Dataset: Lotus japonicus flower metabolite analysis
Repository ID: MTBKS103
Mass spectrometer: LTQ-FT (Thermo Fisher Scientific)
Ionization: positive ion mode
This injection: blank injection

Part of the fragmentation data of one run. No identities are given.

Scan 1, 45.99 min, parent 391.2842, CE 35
<10%	373.275 345.145 150.131 372.382 279.794 327.205
10-40%	278.855 167.026
>40%	149.033

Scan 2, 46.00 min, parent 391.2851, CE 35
<10%	150.113 345.152 279.845 372.076
10-40%	278.938 166.962 373.170
>40%	149.016

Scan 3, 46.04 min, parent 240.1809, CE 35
<10%	177.058 196.075
10-40%	133.026 89.008
>40%	195.086

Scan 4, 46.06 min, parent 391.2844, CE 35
<10%	345.099 150.140 372.231 327.024
10-40%	278.916 167.019 373.117
>40%	149.034

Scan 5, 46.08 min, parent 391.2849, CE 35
<10%	260.772 150.099 345.138 260.006 279.969
10-40%	166.955 279.144 373.157
>40%	149.060

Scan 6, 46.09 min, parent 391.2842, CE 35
<10%	373.253 345.133 150.110 260.978 372.135
10-40%	278.953 167.059 260.258
>40%	148.968

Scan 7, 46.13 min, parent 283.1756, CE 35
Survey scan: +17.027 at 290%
<10%	133.073 177.011 89.001
>40%	239.113

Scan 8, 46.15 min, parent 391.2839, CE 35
<10%	150.133 345.130 350.893 347.019 349.693 279.969
10-40%	278.884 166.930 260.753 373.139
>40%	149.009

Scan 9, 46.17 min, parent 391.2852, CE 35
<10%	373.176 150.071 345.015 374.156 350.881
10-40%	279.042 166.935
>40%	149.027

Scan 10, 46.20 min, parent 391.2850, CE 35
<10%	345.058 373.232 150.023 372.337 348.909
10-40%	278.898 166.951
>40%	149.021

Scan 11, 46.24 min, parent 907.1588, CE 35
10-40%	825.560 342.323 885.670 838.834 720.491 692.408 820.467 769.017 429.750 765.172 890.158 774.509 536.980
>40%	428.913 325.221 790.918 859.729 868.866 894.254 771.663 860.992 888.406 862.636 355.193 887.494 770.232 751.107 776.133

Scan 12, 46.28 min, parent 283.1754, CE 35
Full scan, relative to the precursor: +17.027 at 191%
<10%	133.077 177.101 88.941
>40%	239.065

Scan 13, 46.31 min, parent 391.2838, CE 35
<10%	150.102 345.107 280.000 372.057
10-40%	278.902 166.967 373.158
>40%	148.970

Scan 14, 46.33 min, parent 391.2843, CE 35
<10%	260.871 260.058 372.086 344.998 150.049 350.775 327.106 168.110
10-40%	278.915 166.974 373.208
>40%	148.992

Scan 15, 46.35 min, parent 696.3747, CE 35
10-40%	638.232 560.853 559.953 681.672 649.741 641.314 585.044 614.215 553.281 568.871 355.377 339.198 680.539 499.555 611.742 666.207 501.788 592.926 555.397 459.468 480.976
>40%	679.154 658.606 676.783 650.738 677.772 672.332 558.821

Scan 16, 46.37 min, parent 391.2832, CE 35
<10%	372.151 345.047 150.103 326.917 355.094
10-40%	278.864 166.973 373.177
>40%	148.991

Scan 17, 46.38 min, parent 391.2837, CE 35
<10%	149.900 344.983 327.074 372.108
10-40%	278.915 167.011 373.187
>40%	148.977

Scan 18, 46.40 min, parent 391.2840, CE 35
<10%	345.148 373.187 150.178 280.032 326.980 349.984
10-40%	278.981 167.000
>40%	149.038

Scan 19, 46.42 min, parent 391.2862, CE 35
<10%	345.110 150.066 373.118 259.854 327.171
10-40%	278.991 166.976
>40%	149.043

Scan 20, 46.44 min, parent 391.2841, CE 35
<10%	373.009 344.974 150.023 372.188 326.975
10-40%	279.068 166.978
>40%	148.964

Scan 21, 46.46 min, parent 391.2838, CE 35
<10%	373.065 150.036 345.137 327.149
10-40%	278.899 166.867
>40%	149.054

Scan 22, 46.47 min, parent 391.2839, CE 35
<10%	373.129 345.052 150.000 372.117
10-40%	278.902 166.981
>40%	149.025

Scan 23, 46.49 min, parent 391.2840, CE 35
<10%	345.000 373.267 149.990 372.386 350.854 279.912
10-40%	278.945 166.967
>40%	148.962

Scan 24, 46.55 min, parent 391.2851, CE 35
<10%	345.187 260.865 260.159 150.159 371.741 280.171
10-40%	279.028 166.987 373.256
>40%	149.011

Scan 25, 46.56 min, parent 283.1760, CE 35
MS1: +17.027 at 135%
<10%	133.050 177.050 89.075 266.990
>40%	239.046

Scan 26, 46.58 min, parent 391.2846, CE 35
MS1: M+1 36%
<10%	373.159 345.022 149.958 372.072 279.793 327.019
10-40%	278.990 166.948
>40%	148.987

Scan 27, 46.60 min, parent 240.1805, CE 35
<10%	196.179 177.033
10-40%	133.000 89.037
>40%	195.105

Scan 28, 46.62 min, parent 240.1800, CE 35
<10%	196.079 176.931 134.040
10-40%	89.067
>40%	195.111 133.011

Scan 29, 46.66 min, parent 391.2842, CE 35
<10%	373.094 345.038 327.026 372.054 279.958
10-40%	278.905 166.933
>40%	148.974

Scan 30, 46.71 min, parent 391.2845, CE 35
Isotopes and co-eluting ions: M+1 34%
<10%	373.129 150.015 345.035 259.973 327.148 348.905
10-40%	278.886 166.943 260.749
>40%	149.019

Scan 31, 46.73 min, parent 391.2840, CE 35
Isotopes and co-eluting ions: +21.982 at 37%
<10%	150.059 373.068 280.138 345.085 326.968 371.871 350.843
10-40%	278.953 166.948
>40%	148.975

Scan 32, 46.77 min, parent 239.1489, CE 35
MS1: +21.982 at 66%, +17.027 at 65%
<10%	177.074 151.191 193.142 134.075
10-40%	88.963
>40%	195.092 133.044

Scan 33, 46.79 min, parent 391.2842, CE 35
<10%	373.140 345.004 150.016 259.951
10-40%	278.946 166.951
>40%	148.983

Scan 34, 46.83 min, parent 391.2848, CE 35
<10%	149.926 345.077 372.260
10-40%	278.957 166.967 373.175
>40%	148.982

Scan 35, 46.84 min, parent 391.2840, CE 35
<10%	150.078 344.916 327.149 372.146
10-40%	278.881 166.940 373.136
>40%	149.109

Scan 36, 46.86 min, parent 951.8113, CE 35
<10%	606.044 746.694 933.058
10-40%	883.589 906.487 862.665 914.948 864.547 868.595 616.811 806.725 711.169 814.378 888.645 882.700 627.451 912.511 815.788 803.567 887.219 678.804 847.743 858.416
>40%	904.918 892.822 913.449 903.712 931.783

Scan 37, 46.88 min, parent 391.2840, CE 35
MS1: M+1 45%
<10%	149.993 345.107 260.047 349.049
10-40%	279.051 166.966 373.211
>40%	148.965

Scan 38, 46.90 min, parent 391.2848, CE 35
<10%	373.109 150.113 345.055
10-40%	278.879 166.896
>40%	149.006

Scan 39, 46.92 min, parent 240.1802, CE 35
<10%	177.064 196.123
10-40%	133.055 89.067
>40%	195.082

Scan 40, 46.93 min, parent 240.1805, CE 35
<10%	177.075 196.181
10-40%	132.999 88.969
>40%	195.093

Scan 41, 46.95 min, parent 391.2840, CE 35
<10%	373.158 345.011 327.045 372.070 150.080 350.904
10-40%	278.928 166.947
>40%	149.028

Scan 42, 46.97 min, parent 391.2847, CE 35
<10%	373.146 344.950 150.119 327.111
10-40%	278.974 166.905
>40%	149.012

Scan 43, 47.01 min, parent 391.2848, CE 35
<10%	345.006 260.907 150.023 348.675
10-40%	278.978 166.957 373.145 260.225
>40%	148.974

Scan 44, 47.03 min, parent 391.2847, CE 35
<10%	373.134 150.100 372.250 349.181 279.993 278.322 351.021 355.046
10-40%	278.987 166.899
>40%	148.988

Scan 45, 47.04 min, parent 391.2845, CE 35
<10%	373.142 345.001 150.025 372.038 348.852 327.070 350.917
10-40%	278.948 166.965
>40%	149.007

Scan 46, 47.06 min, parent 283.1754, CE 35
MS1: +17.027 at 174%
<10%	133.050 177.122 89.051 266.977
>40%	239.086

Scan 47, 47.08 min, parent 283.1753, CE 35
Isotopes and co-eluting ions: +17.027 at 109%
<10%	177.072 266.971 89.027
10-40%	133.005
>40%	239.088

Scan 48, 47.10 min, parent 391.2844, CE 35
<10%	373.123 150.039 327.102 345.055 372.290
10-40%	167.039 278.955
>40%	148.942

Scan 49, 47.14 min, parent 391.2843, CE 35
<10%	345.020 373.257 150.127 350.944 372.371
10-40%	278.912 166.934
>40%	148.943

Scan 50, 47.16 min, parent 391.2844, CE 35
<10%	373.064 345.060 149.973 349.022
10-40%	278.945 166.895
>40%	149.026

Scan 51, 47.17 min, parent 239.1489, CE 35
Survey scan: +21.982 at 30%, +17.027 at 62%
<10%	177.038 193.129 151.071
10-40%	89.044
>40%	195.068 133.049
